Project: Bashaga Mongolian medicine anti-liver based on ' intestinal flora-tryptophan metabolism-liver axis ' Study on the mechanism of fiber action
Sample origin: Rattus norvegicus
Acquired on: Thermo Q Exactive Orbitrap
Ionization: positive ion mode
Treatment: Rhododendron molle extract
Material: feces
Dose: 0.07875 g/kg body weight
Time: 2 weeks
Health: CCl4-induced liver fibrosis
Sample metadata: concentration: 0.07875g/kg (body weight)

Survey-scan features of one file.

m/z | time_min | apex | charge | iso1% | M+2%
612.4357 | 4.18 | 7.2e5 | - | - | -
423.2889 | 4.18 | 7.0e5 | - | - | -
477.3205 | 4.18 | 6.4e5 | - | - | -
293.1855 | 4.18 | 5.9e5 | - | - | -
397.2564 | 4.18 | 5.8e5 | - | - | -
438.3078 | 4.18 | 5.6e5 | - | - | -
158.0030 | 4.18 | 5.2e5 | - | - | -
157.1013 | 4.18 | 4.7e5 | - | - | -
611.3424 | 4.18 | 4.4e5 | - | - | -
419.1699 | 4.18 | 3.9e5 | - | - | -
491.2997 | 4.18 | 3.9e5 | - | - | -
476.3456 | 4.18 | 3.9e5 | - | - | -
269.1899 | 4.18 | 3.5e5 | - | - | -
460.3140 | 4.18 | 3.4e5 | - | - | -
454.3026 | 4.18 | 3.1e5 | - | - | -
401.2321 | 4.18 | 3.1e5 | - | - | -
463.3418 | 4.18 | 3.0e5 | - | - | -
373.3053 | 4.22 | 1.2e6 | - | - | -
351.2164 | 4.22 | 8.5e5 | - | - | -
451.3199 | 4.22 | 5.8e5 | - | - | -
519.3313 | 4.22 | 5.7e5 | - | - | -
384.2381 | 4.22 | 5.4e5 | - | - | -
281.2263 | 4.22 | 5.3e5 | - | - | -
385.1279 | 4.22 | 5.2e5 | - | - | -
455.2791 | 4.22 | 5.2e5 | - | - | -
208.0605 | 4.22 | 2.7e5 | - | - | -
442.3159 | 4.26 | 2.1e6 | - | - | -
305.1856 | 4.26 | 1.7e6 | 1 | 25 | -
347.2216 | 4.26 | 1.5e6 | 1 | 34 | -
200.2525 | 4.26 | 1.4e6 | - | - | -
447.2721 | 4.26 | 1.3e6 | - | - | -
427.2840 | 4.26 | 1.1e6 | 1 | 30 | -
273.1486 | 4.26 | 1.0e6 | - | - | -
317.2474 | 4.26 | 8.1e5 | - | - | -
463.3042 | 4.26 | 7.8e5 | - | - | -
200.1604 | 4.26 | 7.6e5 | - | - | -
321.2423 | 4.26 | 7.5e5 | - | - | -
261.6405 | 4.26 | 7.2e5 | - | - | -
563.3551 | 4.26 | 6.2e5 | - | - | -
425.2893 | 4.26 | 5.8e5 | - | - | -
443.2792 | 4.26 | 5.5e5 | - | - | -
327.1677 | 4.26 | 5.2e5 | - | - | -
128.1431 | 4.26 | 4.3e5 | - | - | -
261.1487 | 4.26 | 4.3e5 | - | - | -
275.2005 | 4.29 | 2.1e6 | - | - | -
427.2664 | 4.29 | 2.0e6 | - | - | -
271.6487 | 4.29 | 1.8e6 | 2 | 27 | -
403.2478 | 4.29 | 1.7e6 | - | - | -
613.3593 | 4.29 | 1.5e6 | 1 | 40 | -
401.1610 | 4.29 | 1.2e6 | - | - | -
333.2058 | 4.29 | 1.1e6 | - | - | -
347.2426 | 4.29 | 1.1e6 | - | - | -
401.2683 | 4.29 | 1.0e6 | - | - | -
329.2316 | 4.29 | 1.0e6 | - | - | -
287.2004 | 4.29 | 8.4e5 | - | - | -
357.3107 | 4.29 | 7.5e5 | - | - | -
335.2367 | 4.29 | 7.2e5 | - | - | -
391.2095 | 4.29 | 4.7e5 | - | - | -
477.2836 | 4.29 | 4.6e5 | - | - | -
459.2728 | 4.29 | 4.2e5 | - | - | -
443.2405 | 4.29 | 4.1e5 | - | - | -
171.9847 | 4.29 | 3.3e5 | - | - | -
435.2735 | 4.29 | 3.0e5 | - | - | -
269.1170 | 4.33 | 1.6e6 | - | - | -
417.2630 | 4.33 | 8.0e5 | - | - | -
457.2561 | 4.33 | 4.7e5 | - | - | -
399.2530 | 4.33 | 4.3e5 | - | - | -
182.1177 | 4.36 | 1.8e6 | - | - | -
246.2427 | 4.36 | 8.4e5 | - | - | -
359.2692 | 4.36 | 2.4e5 | - | - | -
165.0911 | 4.36 | 2.0e5 | - | - | -
164.9814 | 4.36 | 1.7e5 | - | - | -
287.2692 | 4.40 | 1.7e6 | - | - | -
472.3489 | 4.40 | 1.1e6 | - | - | -
245.1535 | 4.40 | 1.0e6 | - | - | -
421.2581 | 4.40 | 1.0e6 | - | - | -
149.0962 | 4.40 | 9.0e5 | - | - | -
429.3686 | 4.40 | 8.4e5 | - | - | -
361.2372 | 4.40 | 6.1e5 | - | - | -
461.2888 | 4.40 | 5.3e5 | - | - | -
301.1621 | 4.40 | 4.7e5 | - | - | -
277.1432 | 4.40 | 4.3e5 | - | - | -
503.2991 | 4.40 | 4.3e5 | - | - | -
561.3399 | 4.40 | 3.9e5 | - | - | -
359.2215 | 4.40 | 3.8e5 | - | - | -
417.2252 | 4.40 | 3.7e5 | - | - | -
238.1352 | 4.40 | 3.7e5 | - | - | -
428.3246 | 4.40 | 3.5e5 | - | - | -
162.0550 | 4.40 | 2.7e5 | - | - | -
401.3050 | 4.40 | 2.3e5 | - | - | -
121.9581 | 4.40 | 2.0e5 | - | - | -
355.2462 | 4.44 | 2.3e6 | - | - | -
244.6378 | 4.44 | 1.5e6 | - | - | -
333.2634 | 4.44 | 1.4e6 | - | - | -
315.2530 | 4.44 | 1.3e6 | - | - | -
463.2141 | 4.44 | 1.2e6 | - | - | -
214.2530 | 4.44 | 9.4e5 | - | - | -
384.2593 | 4.44 | 7.6e5 | - | - | -
110.5221 | 4.44 | 7.5e5 | - | - | -
457.2951 | 4.44 | 7.2e5 | - | - | -
